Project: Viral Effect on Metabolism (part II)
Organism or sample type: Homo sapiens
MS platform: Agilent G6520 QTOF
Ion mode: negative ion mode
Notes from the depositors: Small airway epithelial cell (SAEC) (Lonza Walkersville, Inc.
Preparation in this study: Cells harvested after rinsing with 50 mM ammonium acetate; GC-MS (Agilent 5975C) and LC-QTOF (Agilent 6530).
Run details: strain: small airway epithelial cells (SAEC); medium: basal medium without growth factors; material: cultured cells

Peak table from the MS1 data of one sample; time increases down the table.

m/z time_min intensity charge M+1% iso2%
365.234 22.28 1.7e3 - - -
625.391 22.28 1.4e3 - - -
307.010 22.30 1.4e3 - - -
489.291 22.30 1.3e3 - - -
446.274 22.30 1.2e3 - - -
180.997 22.31 1.2e3 - - -
255.020 22.35 1.7e3 - - -
583.352 22.35 1.3e3 - - -
477.327 22.36 1.3e3 - - -
263.106 22.36 1.2e3 - - -
327.016 22.38 1.5e3 - - -
406.247 22.40 1.2e3 - - -
195.034 22.41 1.7e3 - - -
365.107 22.41 1.2e3 - - -
313.987 22.43 1.2e3 - - -
254.907 22.45 1.4e3 - - -
487.281 22.45 1.2e3 - - -
318.149 22.46 1.5e3 - - -
448.986 22.46 1.2e3 - - -
412.823 22.46 1.2e3 - - -
253.217 22.46 1.2e3 - - -
301.235 22.48 1.4e3 - - -
176.932 22.50 1.9e3 - - -
286.101 22.51 1.4e3 - - -
211.065 22.51 1.3e3 - - -
225.075 22.53 1.4e3 - - -
419.271 22.55 1.4e3 - - -
583.342 22.55 1.4e3 - - -
489.283 22.58 1.5e3 - - -
270.881 22.61 2.0e3 - - -
327.012 22.61 1.5e3 - - -
462.282 22.61 1.2e3 - - -
270.933 22.63 1.3e3 - - -
288.909 22.65 1.4e3 - - -
287.221 22.66 1.4e3 - - -
463.295 22.68 1.5e3 1 49 -
460.300 22.68 1.2e3 - - -
354.855 22.70 1.3e3 - - -
274.054 22.70 1.1e3 - - -
473.283 22.71 1.8e3 - - -
